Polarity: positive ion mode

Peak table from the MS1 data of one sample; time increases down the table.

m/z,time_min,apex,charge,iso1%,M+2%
347.301,10.27,1.9e1,-,-,-
382.265,10.28,3.9e1,-,-,-
149.133,10.28,1.7e1,-,-,-
135.119,10.29,4.1e1,-,-,-
404.338,10.30,7.9e1,-,-,-
360.316,10.30,7.2e1,-,-,-
405.347,10.30,1.8e1,-,-,-
285.122,10.31,2.4e1,-,-,-
571.247,10.32,6.0e1,-,-,-
569.245,10.32,5.4e1,-,-,-
1045.014,10.32,4.6e1,-,-,-
366.646,10.32,3.8e1,-,-,-
1407.665,10.32,3.7e1,-,-,-
568.240,10.32,3.0e1,-,-,-
516.332,10.32,2.7e1,-,-,-
575.272,10.32,2.6e1,-,-,-
735.298,10.32,2.1e1,-,-,-
1378.724,10.32,2.1e1,-,-,-
1042.527,10.33,5.7e1,-,-,-
678.383,10.33,5.6e1,-,-,-
702.357,10.33,4.4e1,-,-,-
262.232,10.33,4.2e1,1,24,-
715.344,10.33,3.7e1,-,-,-
633.283,10.33,3.4e1,-,-,-
1045.530,10.33,3.4e1,-,-,-
615.309,10.33,3.3e1,-,-,-
728.296,10.33,2.6e1,1,69,-
730.801,10.33,2.6e1,-,-,-
358.162,10.33,2.4e1,-,-,-
365.648,10.33,2.4e1,-,-,-
1381.719,10.33,2.0e1,-,-,-
229.146,10.33,2.0e1,-,-,-
741.283,10.33,2.0e1,-,-,-
1335.720,10.33,1.7e1,-,-,-
673.310,10.33,6.6e1,-,-,-
243.212,10.33,5.1e1,1,25,-
1043.012,10.33,4.1e1,-,-,-
1370.782,10.33,4.1e1,-,-,-
593.257,10.33,3.0e1,-,-,-
573.240,10.33,2.5e1,-,-,-
358.156,10.33,1.9e1,-,-,-
731.793,10.35,2.6e1,-,-,-
390.325,10.37,7.4e1,-,-,-
111.517,10.37,1.6e1,-,-,-
404.343,10.38,5.8e1,-,-,-
154.988,10.38,1.6e1,-,-,-
115.967,10.40,2.3e1,-,-,-
130.968,10.41,3.6e1,-,-,-
1032.536,10.44,2.6e1,-,-,-
295.230,10.44,1.6e1,-,-,-
286.618,10.48,2.4e1,-,-,-
617.248,10.49,3.6e1,-,-,-
241.890,10.49,1.6e1,-,-,-
452.244,10.49,5.6e1,-,-,-
412.206,10.49,4.3e1,-,-,-
141.960,10.49,3.4e1,-,-,-
186.961,10.51,3.8e1,-,-,-
141.963,10.54,4.2e1,-,-,-
154.996,10.55,1.8e1,-,-,-
480.313,10.56,2.9e1,-,-,-
366.149,10.58,5.3e1,-,-,-
286.123,10.58,2.8e1,-,-,-
568.233,10.58,2.1e1,-,-,-
673.305,10.59,7.6e1,-,-,-
707.328,10.59,7.0e1,2,51,-
733.300,10.59,6.3e1,1,39,-
1042.512,10.59,5.4e1,-,-,-
1406.668,10.59,5.2e1,1,106,69
703.355,10.59,4.2e1,-,-,-
728.303,10.59,3.8e1,1,50,-
571.247,10.59,3.4e1,1,44,-
703.838,10.59,3.2e1,-,-,-
1380.701,10.59,3.2e1,-,-,-
779.301,10.59,2.7e1,-,-,-
1043.031,10.60,6.6e1,2,162,-
1353.754,10.60,6.5e1,-,-,-
633.279,10.60,5.4e1,-,-,-
722.440,10.60,4.9e1,-,-,-
1370.772,10.60,4.8e1,-,-,-
285.121,10.60,2.4e1,-,-,-
627.251,10.60,2.1e1,-,-,-
1068.980,10.60,1.7e1,-,-,-
368.146,10.60,6.1e1,2,53,-
593.256,10.60,4.2e1,-,-,-
309.208,10.60,3.2e1,-,-,-
358.164,10.60,2.7e1,-,-,-
229.143,10.60,2.5e1,-,-,-
716.335,10.60,1.6e1,-,-,-
293.212,10.61,7.9e1,-,-,-
708.420,10.61,7.0e1,-,-,-
617.268,10.61,4.3e1,-,-,-
674.317,10.61,2.4e1,-,-,-
1293.650,10.61,2.0e1,1,80,-
1325.574,10.61,1.9e1,-,-,-
468.313,10.63,6.6e1,-,-,-
469.305,10.64,1.6e1,-,-,-
648.207,10.65,2.7e1,-,-,-
111.518,10.66,1.9e1,-,-,-
304.302,10.66,2.5e1,-,-,-
432.216,10.68,3.9e1,-,-,-
128.954,10.68,3.6e1,-,-,-
458.272,10.68,3.5e1,1,31,-
275.202,10.69,5.1e1,-,-,-
498.267,10.70,4.5e1,-,-,-
412.213,10.73,4.2e1,-,-,-
617.253,10.73,2.9e1,-,-,-
287.623,10.73,2.2e1,-,-,-
545.279,10.74,1.6e1,-,-,-
158.964,10.77,7.7e1,-,-,-
139.990,10.77,3.7e1,-,-,-
154.991,10.78,1.8e1,-,-,-
184.992,10.79,2.5e1,-,-,-
143.957,10.86,2.0e1,-,-,-
1016.548,10.87,2.3e1,-,-,-
145.958,10.88,1.6e1,-,-,-
111.983,10.89,1.6e1,-,-,-
1046.550,10.90,2.8e1,1,43,-
130.967,10.90,2.5e1,-,-,-
295.226,10.93,2.1e1,-,-,-
184.990,10.94,2.5e1,-,-,-
241.890,10.94,1.7e1,-,-,-
141.961,10.95,6.2e1,-,-,-
349.150,10.95,2.0e1,-,-,-
333.141,10.96,5.7e1,-,-,-
154.989,10.96,2.1e1,-,-,-
115.964,10.96,2.1e1,-,-,-
553.430,10.97,6.7e1,-,-,-
331.137,10.97,6.0e1,-,-,-
348.140,10.97,5.4e1,-,-,-
259.209,10.97,3.6e1,-,-,-
645.371,10.97,2.7e1,-,-,-
351.152,10.98,6.0e1,1,30,-
606.345,10.98,3.2e1,-,-,-
330.130,10.98,2.8e1,-,-,-
335.138,10.99,2.2e1,-,-,-
595.290,10.99,5.5e1,-,-,-
140.995,10.99,1.6e1,-,-,-
112.516,10.99,1.6e1,-,-,-
1016.536,11.01,2.5e1,-,-,-
113.965,11.03,4.6e1,-,-,-
430.892,11.04,3.2e1,-,-,-
186.959,11.04,2.8e1,-,-,-
432.891,11.04,2.8e1,-,-,-
128.954,11.04,2.5e1,-,-,-
428.893,11.04,1.8e1,-,-,-
241.889,11.06,1.6e1,-,-,-
355.291,11.07,3.9e1,1,34,-
317.218,11.07,1.9e1,-,-,-
110.019,11.08,4.1e1,-,-,-
141.962,11.09,3.9e1,-,-,-
368.151,11.09,2.3e1,-,-,-
482.326,11.09,1.8e1,-,-,-
702.385,11.10,3.2e1,-,-,-
661.380,11.10,2.6e1,-,-,-
696.423,11.10,2.5e1,-,-,-
184.988,11.10,2.2e1,-,-,-
701.372,11.11,7.7e1,-,-,-
143.961,11.11,2.1e1,-,-,-
130.970,11.12,2.8e1,-,-,-
560.176,11.12,2.8e1,-,-,-
259.209,11.13,3.6e1,-,-,-
991.490,11.13,3.3e1,-,-,-
461.191,11.13,2.9e1,-,-,-
532.208,11.13,2.2e1,-,-,-
992.520,11.13,1.6e1,-,-,-
335.257,11.14,5.7e1,-,-,-
1031.494,11.14,5.3e1,-,-,-
1063.428,11.14,4.2e1,1,46,-
281.090,11.14,3.3e1,-,-,-
533.216,11.14,2.9e1,2,47,-
733.204,11.14,2.4e1,-,-,-
1066.444,11.14,2.0e1,1,85,-
559.182,11.15,7.7e1,-,-,-
561.181,11.15,6.1e1,-,-,-
307.190,11.15,2.6e1,-,-,-
267.163,11.15,1.8e1,-,-,-
111.520,11.16,2.8e1,-,-,-
291.199,11.20,6.5e1,1,21,-
982.550,11.20,4.1e1,-,-,-
494.330,11.20,3.5e1,-,-,-
392.188,11.20,3.5e1,-,-,-
141.960,11.20,2.8e1,-,-,-
955.588,11.21,7.0e1,-,-,-
534.214,11.21,3.6e1,-,-,-
184.987,11.21,2.4e1,-,-,-
532.221,11.21,2.2e1,-,-,-
500.277,11.22,7.1e1,-,-,-
460.282,11.22,2.3e1,-,-,-
471.155,11.23,2.7e1,-,-,-
998.622,11.24,2.4e1,-,-,-
240.103,11.26,6.0e1,-,-,-
278.621,11.26,2.5e1,-,-,-
334.156,11.26,1.7e1,-,-,-
548.297,11.26,6.6e1,-,-,-
288.631,11.26,4.3e1,2,33,-
1062.657,11.26,4.2e1,-,-,-
547.802,11.26,3.6e1,-,-,-
184.073,11.26,2.8e1,-,-,-
337.166,11.26,2.6e1,-,-,-
289.628,11.26,2.2e1,-,-,-
